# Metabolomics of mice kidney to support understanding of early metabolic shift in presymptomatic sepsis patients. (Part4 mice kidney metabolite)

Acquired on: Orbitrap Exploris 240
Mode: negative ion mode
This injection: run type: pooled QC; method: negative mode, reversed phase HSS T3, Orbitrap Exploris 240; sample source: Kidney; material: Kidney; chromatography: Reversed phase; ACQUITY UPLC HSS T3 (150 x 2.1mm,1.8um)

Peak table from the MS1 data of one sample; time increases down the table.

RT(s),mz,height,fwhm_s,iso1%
141,272.909,3.9e5,4,-
141,451.905,3.4e5,4,22
141,282.937,3.1e5,4,-
141,274.906,2.8e5,4,-
141,360.953,2.6e5,4,11
141,248.976,2.4e5,4,-
141,510.005,2.3e5,4,-
141,293.975,2.1e5,4,-
141,132.868,2.0e5,4,-
141,308.885,2.0e5,4,10
141,463.999,1.7e5,4,-
141,162.839,1.7e5,6,-
141,155.874,1.6e5,4,-
141,326.964,1.5e5,4,-
141,160.842,1.5e5,26,-
141,301.982,1.4e5,4,-
141,134.865,1.4e5,4,-
141,238.948,1.3e5,4,-
141,284.934,1.2e5,4,-
141,614.838,1.2e5,4,29
141,157.872,1.1e5,4,-
141,338.971,1.1e5,4,-
141,350.925,1.0e5,4,-
141,405.899,1.0e5,4,-
141,305.944,8.3e4,4,-
141,273.917,8.2e4,3,-
141,136.863,6.3e4,4,-
141,126.881,6.3e4,5,-
141,441.876,6.0e4,4,-
141,172.830,5.6e4,6,-
141,328.961,5.4e4,4,-
141,170.833,9.0e4,6,-
142,168.836,6.2e4,6,-
144,285.874,1.0e5,4,-
144,295.903,1.0e5,4,-
144,275.845,8.7e4,4,-
144,115.004,8.2e4,5,-
144,277.842,7.9e4,4,-
144,305.932,7.7e4,5,-
144,287.871,6.7e4,4,-
144,119.908,1.1e5,5,-
144,134.895,9.0e4,5,-
145,102.934,6.1e4,5,-
147,136.910,5.7e4,25,-
147,111.020,8.0e4,2,-
149,132.868,2.2e5,6,-
149,219.845,2.2e5,29,-
149,258.182,2.0e5,5,12
149,134.865,1.8e5,6,-
149,229.874,1.6e5,111,-
149,155.874,1.5e5,6,-
149,221.842,1.4e5,33,-
149,143.884,1.1e5,14,-
149,180.900,1.0e5,17,-
149,157.872,1.0e5,6,-
149,170.871,6.6e4,17,-
149,231.871,6.3e4,28,-
149,136.863,5.9e4,6,-
149,172.868,5.5e4,9,-
150,161.850,4.2e5,12,-
150,187.874,2.2e5,14,-
150,228.846,1.5e5,14,-
150,123.878,1.4e5,16,-
150,134.988,7.3e4,122,-
150,177.845,6.0e4,12,-
150,102.934,5.8e4,3,-
151,195.811,3.7e5,8,-
151,219.863,2.1e5,16,-
151,129.867,1.8e5,16,-
151,238.875,1.5e5,15,-
151,210.880,7.0e4,15,-
151,218.817,6.1e4,7,-
151,220.814,5.7e4,8,-
151,179.842,5.7e4,15,-
151,189.871,1.4e5,16,-
151,213.873,1.3e5,15,-
151,230.843,1.2e5,9,-
151,148.879,1.2e5,39,-
151,285.853,7.2e4,14,-
151,145.881,6.6e4,14,-
152,203.844,5.7e4,14,-
152,157.863,5.3e4,16,-
153,240.872,5.3e4,16,-
154,119.908,1.8e5,4,-
154,283.856,1.1e5,14,-
154,201.957,9.9e4,6,-
154,173.963,5.9e4,4,-
154,157.968,5.7e4,6,-
154,123.902,1.4e5,17,-
157,292.871,3.8e5,4,-
157,298.906,3.6e5,6,6
157,228.968,3.5e5,6,7
157,210.958,3.1e5,5,-
157,234.934,1.3e5,5,-
157,155.874,1.1e5,6,-
157,210.907,1.0e5,6,-
157,348.888,9.4e4,4,-
157,244.004,8.9e4,4,-
157,212.973,8.5e4,5,-
157,260.934,8.0e4,6,-
157,373.890,5.7e4,6,-
157,136.863,5.5e4,6,-
158,309.989,3.7e5,4,13
158,218.939,3.2e5,6,9
158,381.943,2.6e5,3,11
158,227.960,2.5e5,6,10
158,256.963,2.0e5,5,16
158,132.868,1.9e5,5,-
158,217.931,1.8e5,4,-
158,256.894,1.8e5,4,-
158,208.910,1.6e5,5,-
158,134.865,1.5e5,6,-
158,311.883,1.5e5,5,-
158,246.934,1.3e5,5,-
158,275.906,1.3e5,5,-
158,262.015,1.2e5,4,-
158,244.963,1.2e5,6,-
158,250.905,1.1e5,4,-
158,257.819,1.1e5,22,-
158,290.010,9.9e4,4,-
158,286.881,9.7e4,4,-
158,312.911,9.1e4,4,-
158,313.880,9.1e4,5,-
158,350.885,8.5e4,3,-
158,157.872,7.9e4,6,-
158,385.891,7.6e4,4,-
158,330.916,7.6e4,6,-
158,219.928,6.2e4,4,-
158,439.032,6.2e4,3,-
158,366.893,5.3e4,5,-
159,243.062,1.0e5,4,-
159,302.136,9.2e4,5,-
159,102.934,7.5e4,9,-
161,133.907,1.0e5,16,-
164,265.890,1.1e5,12,-
164,133.907,1.1e5,8,-
164,252.916,7.0e4,11,-
164,242.887,6.4e4,11,-
167,267.146,2.2e5,5,15
167,275.919,9.9e4,11,-
167,303.913,9.7e4,12,-
167,293.885,1.2e5,12,-
167,156.030,6.8e4,5,-
167,220.909,6.3e4,12,-
171,295.959,8.8e4,4,-
172,291.920,3.1e5,4,7
172,310.932,2.9e5,4,11
172,323.903,2.0e5,4,9
172,285.931,1.9e5,4,10
172,365.942,1.5e5,5,10
172,375.971,7.6e4,5,-
172,253.965,6.5e4,4,-
172,327.897,5.7e4,4,-
173,320.961,7.4e4,5,-
174,142.914,5.5e4,25,-
175,102.949,2.5e5,67,-
184,123.902,1.6e5,13,-
185,332.031,1.1e5,4,-
185,311.974,1.1e5,5,-
185,313.971,6.9e4,5,-
186,322.003,1.1e5,5,-
186,169.907,8.0e4,67,-
190,317.937,9.4e4,5,-
190,319.934,6.2e4,5,-
191,248.950,2.6e5,5,5
191,160.062,1.5e5,5,-
191,258.978,1.0e5,5,-
191,284.926,6.5e4,5,-
191,116.035,6.2e4,5,-
196,102.949,2.4e5,13,-
197,199.899,1.9e5,68,-
197,293.885,1.3e5,55,-
198,102.949,2.5e5,4,-
199,226.900,7.1e4,67,-
199,133.907,1.2e5,32,-
199,275.919,1.1e5,68,-
202,249.091,9.7e4,6,-
202,173.987,7.0e4,4,-
202,240.872,5.4e4,56,-
205,352.853,9.6e4,69,-
205,102.934,8.7e4,63,-
208,163.897,7.6e4,57,-
208,123.902,1.7e5,45,-
209,153.913,1.7e5,68,-
209,143.884,1.0e5,56,-
209,171.879,5.4e4,53,-
210,244.130,1.7e5,5,10
211,91.912,9.7e4,77,-
211,157.863,5.6e4,56,-
211,133.907,1.2e5,12,-
211,252.916,8.2e4,57,-
212,303.913,1.1e5,67,-
213,173.093,3.5e5,5,8
213,265.890,1.2e5,56,-
213,203.104,9.1e4,5,-
214,242.887,6.5e4,55,-
215,102.949,2.6e5,11,-
217,144.923,3.8e5,57,-
217,173.926,2.3e5,72,-
217,119.908,2.2e5,15,-
